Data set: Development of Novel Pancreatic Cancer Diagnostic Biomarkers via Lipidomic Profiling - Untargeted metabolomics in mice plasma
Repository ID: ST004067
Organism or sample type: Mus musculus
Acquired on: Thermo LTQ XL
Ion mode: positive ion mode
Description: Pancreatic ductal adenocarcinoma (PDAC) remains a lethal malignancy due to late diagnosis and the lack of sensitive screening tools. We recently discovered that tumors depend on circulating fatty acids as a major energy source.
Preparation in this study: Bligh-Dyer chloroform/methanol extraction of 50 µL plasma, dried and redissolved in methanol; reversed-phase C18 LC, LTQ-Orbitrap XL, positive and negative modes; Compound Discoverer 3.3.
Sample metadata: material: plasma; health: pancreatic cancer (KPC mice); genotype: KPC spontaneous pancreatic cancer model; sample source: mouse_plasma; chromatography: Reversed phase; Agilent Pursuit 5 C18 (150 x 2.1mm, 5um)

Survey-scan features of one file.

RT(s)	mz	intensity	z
88	207.158	2.7e6	-
88	253.099	1.5e6	-
89	135.101	7.9e5	-
90	391.228	1.3e6	-
91	359.202	1.5e6	-
91	234.205	8.7e5	-
93	289.097	1.8e6	-
94	267.115	4.2e6	-
94	301.099	1.9e6	-
95	168.047	1.1e7	-
96	169.050	8.5e5	-
97	405.244	2.0e6	-
98	373.218	1.6e6	-
100	376.258	7.0e7	1
100	121.122	1.8e7	-
100	103.111	1.0e7	-
100	398.240	9.1e6	1
100	79.075	2.3e6	-
100	61.064	7.2e6	-
102	751.510	2.2e6	1
103	378.264	1.7e6	-
103	436.315	7.6e5	-
106	393.284	2.0e7	1
106	421.315	7.5e5	-
108	373.218	1.5e6	-
108	387.233	1.3e6	-
108	449.347	8.3e5	-
109	419.259	2.4e6	-
115	357.223	6.4e5	-
115	403.264	6.0e5	-
120	433.275	2.1e6	-
121	387.233	1.3e6	-
122	401.248	6.4e5	-
128	122.125	1.2e6	-
128	205.074	1.2e6	-
129	414.234	1.0e6	-
129	392.253	1.9e6	-
129	145.016	1.3e6	-
133	260.236	2.3e6	-
135	199.168	5.7e5	-
135	239.161	1.0e6	-
138	447.290	2.2e6	-
138	401.249	1.1e6	-
139	433.275	6.7e5	-
147	325.197	5.0e5	-
153	302.143	5.3e5	-
156	461.306	1.3e6	-
156	415.264	6.8e5	-
158	277.178	6.2e5	-
159	274.273	1.3e6	-
159	157.083	7.0e5	-
159	235.168	5.4e5	-
160	135.101	1.1e6	-
163	239.199	4.6e5	-
169	288.288	6.8e6	1
173	259.189	1.1e7	1
173	281.171	7.4e6	1
173	260.231	2.3e6	-
173	185.116	8.3e5	-
176	279.158	7.5e6	1
176	205.084	2.0e6	-
177	301.140	7.9e6	1
177	149.023	4.8e6	-
183	393.309	3.7e7	1
183	415.291	4.5e6	1
186	290.283	7.4e6	1
189	352.306	4.4e6	-
189	344.278	1.5e6	-
191	349.234	1.8e6	-
195	309.202	4.6e7	1
195	69.069	2.3e6	-
196	304.247	1.9e7	1
196	111.116	1.6e7	1
196	325.176	2.6e6	-
196	199.168	4.2e7	1
196	287.220	2.4e7	1
205	205.085	8.0e5	-
208	302.143	6.8e5	-
209	157.083	6.2e5	-
209	468.306	5.6e5	-
211	590.487	1.0e6	-
213	135.101	9.9e5	-
213	518.322	7.6e5	-
213	104.114	5.4e5	-
214	280.161	6.4e5	-
215	351.322	1.1e6	-
217	494.322	2.3e6	-
220	79.075	1.8e6	-
220	122.125	1.1e6	-
221	228.231	2.6e6	-
223	568.337	2.7e6	-
224	544.337	6.1e6	1
224	316.320	3.1e6	-
224	566.318	8.0e5	-
226	353.267	7.0e5	-
228	520.337	1.9e7	1
228	200.200	1.8e6	-
229	542.318	2.3e6	-
229	288.267	7.7e5	-
230	546.352	8.9e5	-
231	214.252	2.1e6	-
234	255.242	9.6e6	1
234	309.250	1.3e6	-
235	301.140	2.4e6	-
236	546.352	1.3e6	-
237	522.352	4.0e6	1
240	496.337	4.8e7	1
241	518.320	4.9e6	1
242	337.272	1.4e7	1
242	355.283	1.3e7	1
242	377.265	1.2e7	1
242	263.236	2.2e6	-
243	230.247	1.0e7	-
245	522.352	1.5e7	1
245	318.314	2.8e6	-
245	544.335	2.0e6	-
247	372.309	4.6e6	-
248	316.320	3.1e6	-
249	269.257	3.7e6	-
251	256.262	2.2e7	1
251	325.309	6.3e6	-
251	283.262	2.4e6	-
253	365.301	4.0e6	-
254	313.272	4.0e6	-
254	510.353	2.4e6	-
254	231.250	1.6e6	-
255	149.023	1.7e6	-
255	301.140	2.2e6	-
256	282.278	2.1e7	1
256	304.260	2.7e6	-
257	283.278	4.1e6	-
257	270.278	2.8e6	-
257	228.231	3.0e7	1
258	379.280	1.6e7	1
258	339.288	1.1e7	1
258	357.298	6.5e6	-
259	353.264	3.1e6	-
262	283.273	4.9e7	1
262	240.267	2.6e6	-
263	337.281	2.5e7	1
264	546.351	9.9e6	-
265	356.293	1.9e6	-
266	524.368	2.6e7	1
268	79.075	1.2e6	-
269	298.309	6.3e6	1
271	242.247	8.1e6	-
272	228.195	4.8e6	-
273	270.278	1.9e7	1
273	301.140	1.8e6	-
276	297.289	5.8e6	-
277	371.100	8.3e6	-
278	546.350	3.0e6	-
278	351.296	1.9e6	-
279	413.264	2.1e7	1
279	284.293	1.3e7	1
279	306.275	5.0e6	-
279	332.293	2.8e6	-
280	149.023	4.2e6	-
281	391.283	2.8e7	1
281	279.158	4.0e6	-
281	473.315	7.8e6	-
282	371.314	1.1e7	1
282	310.309	7.1e6	-
282	393.296	4.2e6	-
282	525.372	1.9e6	-
283	358.309	4.3e6	-
285	312.325	5.6e6	-
286	298.309	2.7e6	-
287	256.262	7.2e7	1
289	336.324	1.3e6	-
290	377.297	2.4e6	-
291	311.304	5.9e7	1
291	365.312	7.3e6	1
291	621.601	1.4e6	-
291	268.299	2.9e6	-
295	419.306	3.8e6	-
295	301.140	1.5e6	-
295	244.262	9.6e5	-
298	326.340	1.0e7	1
299	280.262	1.4e6	-
300	445.118	2.0e6	-
300	462.144	1.6e6	-
300	282.278	1.5e6	-
300	179.063	3.4e6	-
301	270.278	9.6e6	1
302	298.309	2.2e7	1
303	320.291	1.0e6	-
304	407.384	7.6e6	-
304	312.325	1.9e6	-
304	352.356	1.3e6	-
304	340.356	8.6e5	-
306	408.387	1.8e6	-
306	505.343	1.1e6	-
310	98.984	2.4e6	-
310	361.325	2.0e6	-
310	435.358	4.1e7	1
310	323.233	3.9e6	-
311	338.340	4.8e7	1
311	211.108	1.6e6	-
311	360.322	8.3e6	-
311	457.340	5.6e6	-
314	340.355	9.2e6	1
315	366.321	3.2e6	-
316	284.293	7.9e7	1
316	391.282	1.9e6	-
319	421.323	4.8e6	-
319	405.328	2.7e6	-
319	149.022	1.8e6	-
319	259.189	1.8e6	-
320	279.158	2.3e6	-
320	301.140	1.5e6	-
321	298.309	2.7e6	-
321	419.343	1.4e6	-
322	281.171	7.8e5	-
327	242.283	6.8e6	1
332	425.360	5.2e7	1
332	447.342	1.7e7	1
332	463.317	3.8e6	-
332	682.631	3.3e6	-
332	308.293	2.8e6	-
333	313.236	1.9e6	-
333	341.267	1.0e6	-
336	281.210	3.9e6	-
336	683.635	1.4e6	-
336	312.325	1.1e6	-
339	396.418	1.1e6	-
340	155.069	1.5e6	-
340	340.355	1.1e6	-
341	326.340	1.0e6	-
342	366.371	1.1e6	-
346	258.278	4.4e7	1
349	322.309	9.6e5	-
350	442.352	6.7e6	1
352	259.189	1.3e6	-
352	312.325	1.8e6	-
352	391.282	9.5e5	-
353	701.557	8.0e5	-
353	79.075	8.0e5	-
353	260.284	6.1e5	-
354	301.140	2.2e6	-
354	279.158	1.6e6	-
358	281.171	1.1e6	-
358	157.083	5.8e5	-
358	135.101	5.4e5	-
359	149.022	1.1e6	-
364	122.125	4.1e5	-
366	368.350	8.6e5	-
369	756.550	9.4e5	1
370	806.567	4.7e5	-
372	424.449	1.0e6	-
378	782.566	2.5e6	1
378	920.721	4.6e5	-
379	663.450	6.5e6	1
380	379.352	1.2e7	1
380	104.106	1.0e6	-
380	685.431	9.2e5	-
380	145.825	6.7e5	-
381	703.571	5.3e6	1
383	806.565	2.1e6	1
384	284.293	4.4e5	-
385	256.262	2.5e5	-
387	104.106	3.7e5	-
387	431.386	2.7e5	-
387	122.125	2.4e5	-
387	179.063	2.3e5	-
387	209.050	2.2e5	-
389	279.157	2.0e5	-
390	784.571	2.2e5	-
392	115.233	2.4e5	-
392	782.566	1.9e6	1
392	145.838	2.1e5	-
393	115.228	2.3e5	-
394	808.581	3.6e5	-
397	760.572	2.9e5	-
406	259.271	4.9e5	-
408	433.322	2.3e5	-
408	780.547	2.1e5	-
409	149.022	1.8e5	-
410	209.050	2.6e5	-
410	259.271	6.1e5	-
413	452.480	1.2e6	1
413	259.189	4.1e5	-
417	369.349	1.7e7	1
417	758.565	3.4e6	1
417	784.581	2.0e6	1
417	810.596	9.4e5	1
417	782.565	5.5e5	-
419	115.238	7.5e5	-
420	279.157	5.8e5	-
421	768.586	8.0e5	-
422	301.139	6.0e5	-
422	259.201	6.6e5	-
422	772.581	5.3e5	-
422	149.022	4.8e5	-
422	284.293	3.9e5	-
423	145.852	3.9e5	-
424	272.293	1.1e6	-
424	794.603	3.9e5	-
425	259.281	5.8e5	-
425	104.106	3.9e5	-
427	834.596	6.5e5	1
427	734.566	4.6e5	-
429	115.248	2.2e5	-
431	760.582	1.9e6	1
434	143.045	2.8e5	-
437	810.596	1.3e6	1
439	259.202	3.6e5	-
439	301.139	2.6e5	-
439	115.252	2.0e5	-
440	281.171	1.8e5	-
440	185.092	3.3e5	-
441	115.014	1.7e5	-
443	786.596	1.9e6	1
447	788.603	2.4e5	-
449	421.399	3.5e5	-
451	104.106	2.3e5	-
456	104.106	3.1e5	-
456	808.578	2.7e5	-
462	259.201	5.4e5	-
463	259.281	6.3e5	-
464	480.511	3.3e6	-
465	812.613	4.2e5	-
465	259.189	5.7e5	-
465	195.035	3.8e5	-
466	481.515	1.1e6	-
471	270.314	6.8e6	1
473	104.106	5.8e5	-
475	143.045	5.7e5	-
475	195.035	3.9e5	-
479	259.204	7.7e5	-
479	259.281	6.5e5	-
483	494.527	6.3e5	-
488	259.281	7.3e5	-
488	788.614	8.0e5	1
493	259.265	8.1e5	-
493	79.075	4.6e5	-
499	461.353	7.7e5	-
499	104.106	6.3e5	-
501	286.309	3.6e7	1
501	786.598	4.2e5	-
503	259.281	8.8e5	-
508	288.315	5.9e5	-
511	104.106	7.8e5	-
516	482.951	5.5e5	-
522	647.456	1.5e6	1
526	508.542	6.5e6	1
528	530.524	6.4e5	-
531	391.282	7.0e5	-
535	259.265	1.2e6	-
535	259.189	1.1e6	-
536	482.951	7.0e5	-
539	463.445	1.7e7	-
539	258.278	6.9e6	-
540	464.449	4.8e6	1
545	259.265	1.1e6	-
550	813.681	8.8e5	-
550	522.558	7.0e5	-
557	369.349	9.2e5	-
557	482.951	6.8e5	-
559	259.204	1.1e6	-
564	259.281	1.0e6	-
565	365.301	4.7e5	-
582	259.264	9.9e5	-
597	369.350	6.5e5	-
606	536.573	4.7e6	1
606	433.322	7.1e5	-
610	601.546	8.3e5	-
614	272.293	6.1e5	-
617	494.527	6.8e5	-
622	259.281	1.1e6	-
623	259.203	1.3e6	-
627	259.281	1.1e6	-
628	393.296	5.9e5	-
632	279.158	1.5e6	-
632	104.106	6.9e5	-
633	259.204	1.1e6	-
640	383.814	9.2e5	-
643	393.296	5.5e5	-
648	578.621	7.3e5	-
651	272.293	6.1e5	-
652	104.106	7.3e5	-
663	115.014	5.5e5	-
665	461.354	1.3e6	-
679	171.098	5.1e5	-
694	259.189	1.4e6	-
699	719.571	8.6e5	-
700	369.350	1.3e6	-
708	629.577	1.2e6	-
726	522.558	8.1e5	-
726	544.540	5.2e5	-
744	365.301	9.4e5	-
747	226.950	5.1e5	-
750	393.296	7.4e5	-
755	282.174	4.8e5	-
756	391.282	9.0e5	-
766	606.652	4.6e5	-
780	282.174	5.2e5	-
795	115.014	6.9e5	-
799	115.266	6.0e5	-
804	533.524	7.6e6	1
